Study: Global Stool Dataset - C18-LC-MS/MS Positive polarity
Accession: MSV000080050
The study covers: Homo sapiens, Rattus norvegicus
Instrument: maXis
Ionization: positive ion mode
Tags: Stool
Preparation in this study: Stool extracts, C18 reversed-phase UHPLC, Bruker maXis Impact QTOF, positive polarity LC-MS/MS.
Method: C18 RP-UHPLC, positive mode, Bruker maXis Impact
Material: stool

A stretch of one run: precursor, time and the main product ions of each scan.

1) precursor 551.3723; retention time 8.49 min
126.094(4)
136.115(29)
137.118(2)
180.106(100)
181.109(12)
259.186(15)
260.189(3)
301.197(3)
305.192(5)
426.284(5)

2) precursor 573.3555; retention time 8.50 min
146.060(15)
148.076(24)
202.088(92)
203.090(11)
281.169(12)
315.176(100)
316.177(12)
327.175(39)
328.183(8)
573.353(22)

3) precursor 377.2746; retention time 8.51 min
119.087(26)
121.105(25)
133.103(32)
147.119(25)
149.134(52)
161.135(51)
201.167(26)
215.184(29)
357.288(100)
377.273(65)

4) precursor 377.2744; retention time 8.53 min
107.089(45)
109.104(49)
145.105(46)
147.117(62)
161.135(96)
163.152(45)
201.164(52)
215.183(48)
357.286(100)
377.277(96)

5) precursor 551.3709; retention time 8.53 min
121.092(3)
136.115(28)
180.105(100)
181.108(14)
259.186(19)
260.186(3)
261.204(3)
305.191(5)
426.282(7)
427.283(3)

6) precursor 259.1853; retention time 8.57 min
122.099(23)
134.099(46)
136.117(16)
188.108(28)
213.116(18)
215.121(100)
216.127(23)
229.136(35)
230.145(50)
259.184(47)

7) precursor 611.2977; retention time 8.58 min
109.103(5)
169.113(6)
180.108(9)
247.175(7)
259.179(5)
301.164(7)
304.191(5)
552.297(5)
609.274(5)
611.297(100)

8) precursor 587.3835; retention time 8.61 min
141.061(19)
155.073(25)
168.107(14)
180.105(16)
211.111(14)
259.175(16)
299.141(19)
365.275(19)
585.367(15)
587.384(100)

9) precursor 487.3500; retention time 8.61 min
135.123(22)
173.138(26)
225.166(22)
237.146(22)
247.178(22)
441.352(22)
469.345(23)
485.342(34)
485.376(21)
487.350(100)

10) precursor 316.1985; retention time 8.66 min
112.078(12)
135.047(100)
136.052(6)
149.061(6)
157.067(9)
159.086(8)
187.080(7)
194.158(13)
213.097(6)
316.196(11)

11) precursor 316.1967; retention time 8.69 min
105.069(12)
112.079(21)
131.052(12)
131.085(13)
135.046(100)
136.050(13)
149.134(10)
187.077(16)
213.094(17)
316.199(10)

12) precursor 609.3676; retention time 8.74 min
151.081(5)
287.170(6)
289.166(7)
306.192(5)
357.279(6)
484.275(100)
485.283(27)
486.280(6)
607.335(5)
609.367(29)

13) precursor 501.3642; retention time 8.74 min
105.072(10)
121.105(9)
157.099(9)
201.173(12)
263.262(8)
311.206(8)
485.374(11)
499.337(15)
499.362(16)
501.362(100)

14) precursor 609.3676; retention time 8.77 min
125.100(16)
153.096(15)
155.109(22)
313.165(15)
328.150(18)
484.278(100)
485.284(31)
486.296(18)
607.395(16)
609.368(54)

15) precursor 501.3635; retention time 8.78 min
145.101(10)
167.102(16)
175.154(13)
189.164(15)
255.175(11)
269.119(9)
317.223(10)
377.259(9)
499.350(22)
501.366(100)

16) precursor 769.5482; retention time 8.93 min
165.093(23)
590.432(100)
591.436(38)
606.424(23)
608.444(79)
609.444(33)
626.451(27)
715.523(33)
717.532(19)
733.525(24)

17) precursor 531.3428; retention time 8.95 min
147.088(20)
149.097(19)
170.109(20)
271.098(23)
313.230(18)
493.319(17)
513.325(67)
514.336(23)
529.358(46)
531.338(100)

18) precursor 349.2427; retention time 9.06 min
105.073(14)
131.084(12)
137.135(11)
161.130(12)
165.092(100)
191.141(15)
229.143(13)
289.214(19)
331.266(11)
349.243(45)

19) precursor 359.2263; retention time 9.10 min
123.047(15)
137.064(17)
161.135(16)
163.128(13)
165.062(12)
177.168(12)
230.122(13)
267.173(14)
357.258(15)
359.228(100)

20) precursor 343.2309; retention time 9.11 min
159.083(9)
163.079(9)
173.085(9)
187.150(11)
207.140(9)
224.122(9)
245.112(11)
247.177(9)
284.261(9)
343.231(100)

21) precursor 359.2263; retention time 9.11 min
91.065(13)
110.023(13)
123.046(14)
135.117(18)
147.094(13)
147.116(19)
155.062(14)
163.073(14)
311.191(17)
359.226(100)

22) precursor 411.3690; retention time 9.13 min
97.102(12)
105.074(13)
149.098(100)
155.073(16)
175.115(30)
189.130(83)
191.130(13)
233.065(12)
267.169(13)
311.201(14)

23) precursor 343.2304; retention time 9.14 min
105.074(15)
131.086(17)
135.119(18)
145.101(15)
187.155(25)
210.022(17)
220.946(19)
243.075(20)
341.210(16)
343.231(100)

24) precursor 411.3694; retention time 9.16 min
91.056(9)
149.098(100)
150.104(13)
155.073(15)
174.107(15)
175.116(36)
189.130(92)
190.136(13)
203.148(29)
411.366(8)

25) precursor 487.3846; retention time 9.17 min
107.120(4)
109.110(4)
121.106(7)
131.088(5)
133.101(5)
228.145(5)
245.156(6)
247.171(4)
303.200(4)
487.385(100)

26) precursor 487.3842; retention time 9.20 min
107.094(4)
125.095(4)
126.067(4)
137.098(5)
161.135(7)
175.116(6)
175.147(5)
343.276(5)
485.341(6)
487.384(100)

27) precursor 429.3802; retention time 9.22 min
105.072(7)
149.099(100)
150.100(11)
165.094(8)
174.106(9)
175.114(11)
189.130(50)
190.134(9)
203.146(10)
217.163(6)

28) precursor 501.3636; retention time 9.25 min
147.151(6)
149.099(7)
195.131(6)
207.151(6)
235.102(6)
245.044(6)
335.264(6)
337.272(9)
499.380(58)
501.362(100)

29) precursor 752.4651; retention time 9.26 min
151.077(12)
155.076(12)
162.025(19)
165.094(54)
179.052(31)
233.062(25)
308.097(100)
309.099(21)
427.365(20)
429.292(11)

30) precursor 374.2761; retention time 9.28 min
123.047(100)
124.049(12)
137.063(11)
147.083(12)
149.063(15)
149.099(10)
159.123(11)
163.077(30)
301.186(11)
374.276(61)

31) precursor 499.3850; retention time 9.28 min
109.108(12)
135.119(16)
161.131(11)
165.094(14)
166.093(14)
331.233(15)
337.282(17)
469.376(24)
497.362(24)
499.383(100)

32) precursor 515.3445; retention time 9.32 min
133.103(9)
165.060(8)
177.110(7)
273.143(7)
378.217(7)
479.326(11)
497.333(53)
498.335(27)
513.366(8)
515.344(100)

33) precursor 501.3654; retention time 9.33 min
143.088(9)
147.121(8)
176.153(9)
255.157(7)
337.273(10)
337.313(7)
339.289(9)
481.333(8)
499.390(56)
501.364(100)

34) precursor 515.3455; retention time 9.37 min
56.902(16)
94.072(13)
151.117(13)
189.098(16)
263.167(16)
497.342(28)
498.339(13)
513.317(18)
513.362(31)
515.343(100)

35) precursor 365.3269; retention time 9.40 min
155.087(61)
169.103(46)
170.112(87)
171.119(50)
196.127(52)
211.153(100)
237.167(46)
283.247(95)
297.260(61)
323.277(45)

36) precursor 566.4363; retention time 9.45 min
199.186(15)
227.178(33)
293.214(100)
294.216(42)
295.218(7)
295.247(8)
340.262(8)
341.277(9)
425.355(8)
453.353(7)

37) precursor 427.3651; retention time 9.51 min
111.083(100)
121.103(40)
149.099(48)
149.134(39)
159.120(36)
161.135(77)
175.151(54)
177.166(42)
189.166(39)
201.167(34)

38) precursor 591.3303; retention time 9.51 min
180.105(41)
181.109(10)
271.147(7)
293.214(13)
299.063(2)
299.145(100)
300.148(23)
301.157(5)
321.248(3)
322.276(3)

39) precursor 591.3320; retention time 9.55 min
180.105(60)
181.108(10)
271.152(6)
293.211(7)
299.145(100)
300.147(22)
301.160(47)
302.163(7)
305.193(6)
319.233(4)

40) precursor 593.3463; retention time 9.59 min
180.105(50)
181.108(5)
273.163(2)
299.144(18)
300.148(5)
301.160(100)
302.164(20)
303.166(4)
305.193(3)

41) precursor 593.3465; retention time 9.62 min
180.105(48)
181.109(7)
273.165(3)
293.211(3)
299.143(15)
300.148(4)
301.160(100)
302.164(28)
303.164(3)
305.194(2)

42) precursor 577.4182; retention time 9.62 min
76.901(3)
237.143(3)
279.209(4)
311.222(4)
327.181(4)
423.337(4)
441.390(3)
477.276(3)
575.397(7)
577.418(100)

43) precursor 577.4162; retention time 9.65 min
125.063(5)
137.137(6)
261.221(5)
293.219(11)
309.179(6)
327.198(6)
342.163(6)
418.257(5)
575.414(9)
577.417(100)

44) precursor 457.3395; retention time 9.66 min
133.105(52)
135.118(36)
149.098(100)
163.149(37)
165.097(57)
189.164(41)
201.165(53)
203.182(48)
455.285(45)
457.339(52)

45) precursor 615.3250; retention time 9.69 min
148.075(39)
202.089(97)
293.212(74)
294.216(22)
311.138(24)
315.176(100)
316.174(46)
320.261(94)
345.252(37)
347.262(42)

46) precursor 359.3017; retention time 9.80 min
107.088(45)
109.104(50)
121.104(55)
133.104(27)
135.119(100)
147.120(31)
149.135(80)
163.150(51)
195.141(36)
359.301(35)

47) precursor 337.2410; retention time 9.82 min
131.089(7)
146.992(8)
157.106(7)
159.093(9)
161.136(9)
180.104(8)
267.253(8)
268.303(100)
269.306(16)
318.000(7)

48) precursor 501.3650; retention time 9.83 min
149.137(9)
293.228(11)
337.270(10)
415.263(10)
481.329(9)
484.351(14)
498.381(8)
499.353(43)
499.374(46)
501.362(100)

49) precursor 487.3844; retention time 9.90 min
113.065(9)
135.123(12)
161.136(12)
177.168(10)
189.171(13)
321.274(13)
353.185(10)
485.307(10)
485.368(35)
487.383(100)

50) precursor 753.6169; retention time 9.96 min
135.119(11)
149.135(14)
163.151(10)
177.166(8)
195.141(12)
263.205(10)
323.278(11)
341.289(18)
359.301(100)
360.304(27)

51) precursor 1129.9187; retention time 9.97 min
149.135(3)
195.141(4)
249.189(3)
263.205(3)
323.279(5)
341.290(14)
342.293(4)
359.303(100)
360.305(26)
361.307(3)

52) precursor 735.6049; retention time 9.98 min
135.120(16)
149.135(16)
163.150(12)
177.166(14)
195.141(18)
209.157(13)
323.277(21)
341.289(25)
359.300(100)
360.302(27)

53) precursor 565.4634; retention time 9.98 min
135.119(32)
149.135(35)
163.151(24)
195.141(24)
209.156(16)
249.191(17)
323.278(19)
341.290(17)
359.300(100)
360.304(36)

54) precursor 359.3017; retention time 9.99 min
95.088(32)
107.088(60)
109.103(56)
121.103(62)
135.119(91)
147.119(38)
149.135(100)
163.150(51)
195.141(36)
359.300(44)

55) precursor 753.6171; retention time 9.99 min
135.119(7)
149.135(13)
163.151(9)
195.141(12)
249.189(8)
263.205(8)
323.279(11)
341.290(16)
359.301(100)
360.304(24)

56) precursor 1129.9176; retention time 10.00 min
149.135(3)
163.151(3)
169.125(3)
195.141(4)
323.279(4)
341.290(12)
342.293(3)
359.302(100)
360.304(22)
361.307(3)

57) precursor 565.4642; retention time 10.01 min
135.119(22)
149.134(25)
163.150(20)
177.165(13)
181.126(17)
195.141(22)
323.278(21)
341.287(16)
359.298(100)
360.304(24)

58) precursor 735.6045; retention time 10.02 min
149.134(32)
163.152(19)
195.139(15)
209.158(13)
249.187(19)
263.206(12)
323.277(27)
341.290(21)
359.299(100)
360.305(30)

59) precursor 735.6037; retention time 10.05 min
109.103(17)
121.104(18)
149.135(30)
151.111(19)
195.141(21)
249.188(22)
323.279(24)
341.289(20)
359.300(100)
360.303(31)

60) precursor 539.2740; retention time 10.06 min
95.085(3)
147.116(5)
301.149(4)
348.336(4)
411.357(7)
451.233(3)
466.239(3)
480.261(11)
481.268(3)
539.275(100)

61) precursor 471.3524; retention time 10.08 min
95.089(14)
98.987(12)
107.086(22)
147.119(14)
155.011(14)
165.094(17)
171.122(13)
187.150(14)
321.275(14)
471.355(100)

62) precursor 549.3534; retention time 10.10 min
180.105(13)
181.105(2)
229.173(5)
257.169(100)
258.172(21)
259.176(3)

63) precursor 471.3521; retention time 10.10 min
121.100(14)
133.105(14)
149.134(15)
155.013(26)
173.137(12)
175.150(18)
322.289(14)
423.337(14)
431.224(12)
471.352(100)

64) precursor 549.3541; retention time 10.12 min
180.105(13)
229.172(4)
257.169(100)
258.172(22)
259.175(3)

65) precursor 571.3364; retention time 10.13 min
127.079(14)
148.073(31)
202.087(100)
301.142(18)
315.176(57)
316.177(16)
327.175(34)
328.173(14)
569.364(21)
571.340(23)

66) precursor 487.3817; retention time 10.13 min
119.086(6)
136.126(5)
163.152(10)
173.136(6)
301.240(5)
323.281(5)
400.273(5)
484.309(6)
485.366(11)
487.386(100)

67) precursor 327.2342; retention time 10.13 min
107.094(11)
123.120(11)
135.122(11)
137.052(12)
149.129(12)
163.148(13)
181.067(16)
197.102(13)
222.051(12)
327.234(100)

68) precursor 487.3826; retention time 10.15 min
109.105(10)
159.117(8)
179.076(8)
189.166(7)
191.185(6)
201.158(7)
247.160(8)
484.357(8)
485.366(7)
487.385(100)

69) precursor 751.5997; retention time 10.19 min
135.119(7)
161.135(9)
321.262(5)
339.274(29)
340.278(7)
357.285(100)
358.288(28)
359.299(13)
375.295(38)
376.299(11)

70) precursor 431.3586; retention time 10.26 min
135.081(13)
149.100(18)
151.077(100)
152.081(13)
177.093(24)
191.109(38)
253.197(13)
271.206(23)
289.218(21)
429.332(16)

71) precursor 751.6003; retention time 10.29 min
135.120(7)
147.119(8)
161.135(11)
249.191(9)
339.273(29)
340.277(9)
357.285(100)
358.287(24)
359.299(25)
375.296(18)

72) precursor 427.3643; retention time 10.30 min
95.088(2)
137.099(6)
149.099(7)
151.077(3)
165.093(100)
166.097(10)
179.108(5)
191.108(7)
205.125(13)
206.132(2)

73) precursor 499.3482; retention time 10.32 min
165.093(2)
317.253(2)
335.261(22)
336.264(4)
480.330(3)
481.336(29)
482.341(10)
483.341(3)
497.362(2)
499.348(100)

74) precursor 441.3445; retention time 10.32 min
107.089(4)
109.104(4)
137.098(12)
140.070(32)
141.076(3)
149.098(5)
165.093(100)
166.097(12)
185.044(3)
205.128(4)

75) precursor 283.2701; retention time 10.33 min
93.072(38)
95.088(38)
97.103(24)
107.088(82)
109.103(46)
121.103(76)
135.119(100)
139.114(29)
149.135(61)
163.150(34)

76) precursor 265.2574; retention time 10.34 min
93.071(40)
95.089(66)
107.088(61)
109.105(90)
121.103(97)
135.118(100)
149.134(85)
151.152(49)
247.243(41)
265.258(36)

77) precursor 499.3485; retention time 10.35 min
187.075(3)
317.254(4)
335.262(22)
336.266(3)
480.332(3)
481.336(24)
482.341(7)
483.347(3)
497.358(2)
499.347(100)

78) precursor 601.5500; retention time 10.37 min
135.119(20)
149.135(19)
153.130(21)
163.150(17)
167.145(17)
247.246(68)
265.257(92)
266.259(18)
283.268(100)
284.272(21)

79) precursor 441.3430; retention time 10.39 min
121.105(17)
137.101(17)
140.071(72)
151.078(18)
165.093(100)
166.095(15)
175.145(19)
242.077(15)
257.164(15)
271.086(15)

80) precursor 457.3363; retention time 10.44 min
109.104(3)
133.104(2)
137.099(7)
149.099(5)
165.094(100)
166.097(10)
457.336(13)

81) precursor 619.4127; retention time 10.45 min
140.067(7)
319.230(37)
320.232(8)
321.248(23)
322.255(6)
323.260(54)
540.019(7)
561.413(10)
562.424(6)
619.415(100)

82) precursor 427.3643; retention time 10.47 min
111.083(5)
133.104(4)
137.099(8)
161.136(6)
163.079(5)
165.093(100)
166.097(12)
177.167(4)
205.126(12)
427.362(4)

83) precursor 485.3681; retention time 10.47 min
133.103(3)
165.092(4)
172.120(3)
203.181(3)
231.182(3)
253.203(2)
321.280(14)
322.282(4)
483.342(4)
485.369(100)

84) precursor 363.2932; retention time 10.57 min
125.102(13)
178.126(12)
181.123(13)
191.131(12)
248.243(17)
254.162(12)
321.197(18)
346.314(12)
361.278(13)
363.292(100)

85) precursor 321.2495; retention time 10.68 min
127.110(7)
129.025(5)
133.100(4)
147.118(7)
165.098(5)
173.139(9)
183.105(4)
185.138(5)
201.168(5)
321.245(100)

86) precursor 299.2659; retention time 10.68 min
95.088(50)
105.072(36)
107.087(37)
109.104(51)
119.088(30)
123.119(65)
133.104(41)
141.130(100)
161.134(28)
169.160(31)

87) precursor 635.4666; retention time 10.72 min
321.245(77)
335.132(15)
337.214(77)
338.217(22)
339.224(21)
355.221(100)
356.225(23)
373.234(53)
633.434(15)
635.468(30)

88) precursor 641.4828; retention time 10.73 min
236.169(5)
281.252(9)
299.263(12)
321.246(14)
343.227(100)
344.230(28)
345.239(6)
349.276(13)
564.283(13)
639.273(11)

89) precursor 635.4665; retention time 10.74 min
321.245(46)
322.247(12)
337.212(64)
337.270(10)
355.220(100)
356.225(26)
373.232(60)
374.236(19)
564.285(13)
635.465(40)

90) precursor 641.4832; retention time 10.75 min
141.131(6)
245.234(7)
299.261(13)
321.243(12)
343.228(100)
344.231(32)
345.243(10)
349.271(8)
564.284(11)
639.279(10)

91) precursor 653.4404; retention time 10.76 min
215.056(31)
271.087(30)
284.093(22)
353.183(44)
355.183(26)
357.216(19)
371.193(100)
372.199(26)
373.196(60)
374.201(17)

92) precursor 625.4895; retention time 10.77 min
321.245(17)
322.248(5)
323.248(5)
324.259(3)
325.221(4)
327.234(100)
328.238(23)
329.246(4)
345.247(2)
622.038(3)

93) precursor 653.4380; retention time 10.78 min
215.062(23)
271.084(18)
352.178(17)
353.181(35)
355.176(20)
371.195(100)
372.196(21)
373.196(43)
374.194(20)
375.187(19)

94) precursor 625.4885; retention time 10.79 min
321.243(27)
322.247(6)
323.249(2)
324.247(3)
325.217(3)
327.234(100)
328.237(23)
329.245(2)
622.042(3)
623.045(3)

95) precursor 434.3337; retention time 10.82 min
137.062(24)
151.077(26)
163.080(21)
165.091(100)
191.111(19)
284.094(27)
321.244(58)
337.208(20)
373.190(44)
434.329(53)

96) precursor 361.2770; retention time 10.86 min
98.978(28)
123.122(14)
133.102(19)
135.119(14)
137.137(11)
203.175(15)
279.095(12)
321.241(15)
355.215(19)
361.273(100)

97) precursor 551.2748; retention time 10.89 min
423.257(4)
449.244(3)
451.254(7)
495.283(15)
496.289(5)
523.275(40)
524.280(13)
525.281(5)
536.249(7)
551.274(100)

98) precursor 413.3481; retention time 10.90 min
95.087(17)
137.061(15)
137.137(19)
151.077(100)
163.109(15)
177.091(46)
189.092(18)
191.107(29)
205.126(47)
217.122(20)

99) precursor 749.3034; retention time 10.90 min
321.247(44)
377.143(62)
378.147(48)
395.153(81)
431.365(56)
547.271(54)
578.165(100)
579.163(76)
592.451(93)
749.299(75)

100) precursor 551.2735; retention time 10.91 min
423.259(4)
449.237(5)
451.263(8)
495.283(13)
496.283(4)
508.258(5)
523.280(41)
524.279(18)
536.251(5)
551.274(100)

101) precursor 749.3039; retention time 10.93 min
240.001(24)
395.159(26)
451.291(44)
548.284(24)
578.162(53)
579.167(29)
580.180(25)
592.447(100)
608.436(24)
610.455(42)

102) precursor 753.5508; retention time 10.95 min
165.095(8)
168.105(10)
425.351(8)
592.445(100)
593.445(65)
594.450(11)
610.453(31)
611.466(17)
717.533(19)
718.539(8)

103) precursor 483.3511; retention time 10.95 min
135.124(9)
155.086(10)
165.092(8)
319.267(31)
320.265(9)
321.278(34)
357.287(10)
397.320(9)
481.372(37)
483.352(100)

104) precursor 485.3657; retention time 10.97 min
149.097(21)
189.165(11)
275.249(11)
319.266(13)
320.266(11)
321.280(19)
322.278(11)
397.281(11)
483.349(60)
485.364(100)

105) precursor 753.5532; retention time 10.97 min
165.094(6)
425.351(8)
590.422(6)
592.445(100)
593.448(36)
594.450(6)
610.452(21)
611.453(7)
612.460(6)
717.538(11)

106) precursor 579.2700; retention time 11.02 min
282.108(4)
431.361(4)
434.212(4)
447.226(6)
489.273(7)
506.238(6)
535.279(100)
536.281(38)
537.298(11)
579.270(16)

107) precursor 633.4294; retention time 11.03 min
293.217(25)
321.245(69)
326.114(15)
327.236(31)
328.243(26)
335.263(18)
575.416(14)
575.524(15)
631.464(26)
633.427(100)

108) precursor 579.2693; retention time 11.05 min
434.216(3)
447.222(3)
489.274(6)
506.239(4)
517.278(3)
535.279(100)
536.282(42)
537.289(15)
538.293(2)
577.424(2)

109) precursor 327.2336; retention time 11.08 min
91.056(11)
121.102(9)
147.119(9)
151.107(10)
192.069(11)
209.201(9)
221.255(9)
249.045(9)
325.211(17)
327.233(100)

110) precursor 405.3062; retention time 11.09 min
123.082(4)
151.078(100)
152.081(11)
177.093(4)
191.109(13)
205.125(5)
387.296(2)

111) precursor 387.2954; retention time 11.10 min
149.096(14)
151.079(27)
175.115(23)
176.084(21)
177.095(13)
187.113(17)
191.110(100)
192.111(12)
205.127(16)
387.298(21)

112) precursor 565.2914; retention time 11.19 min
128.109(9)
160.122(5)
175.069(5)
259.179(5)
383.328(6)
411.359(9)
506.280(8)
507.281(8)
523.223(4)
565.292(100)

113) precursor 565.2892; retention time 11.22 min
167.109(6)
175.118(5)
181.106(9)
221.920(5)
270.205(6)
375.296(6)
411.369(6)
506.280(6)
563.377(8)
565.289(100)

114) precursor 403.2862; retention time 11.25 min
123.081(12)
149.101(3)
151.077(100)
151.150(3)
152.084(6)
191.109(17)
205.123(5)
217.122(3)
285.177(7)
303.189(6)

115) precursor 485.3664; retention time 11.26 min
144.034(2)
144.092(3)
149.136(3)
159.121(3)
166.094(4)
374.936(3)
482.379(5)
483.309(6)
483.349(4)
485.367(100)

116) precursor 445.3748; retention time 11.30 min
137.099(7)
149.098(7)
165.093(100)
166.098(15)
177.094(11)
189.092(4)
203.110(16)
205.126(3)
231.141(3)
427.360(4)

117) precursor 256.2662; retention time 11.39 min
94.075(10)
103.056(10)
109.102(10)
131.087(9)
133.132(10)
144.132(14)
156.913(10)
228.903(10)
237.172(9)
256.268(100)

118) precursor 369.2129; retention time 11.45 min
91.050(10)
115.060(10)
161.033(11)
174.993(12)
206.195(10)
216.984(13)
237.028(10)
327.236(10)
331.097(10)
369.212(100)
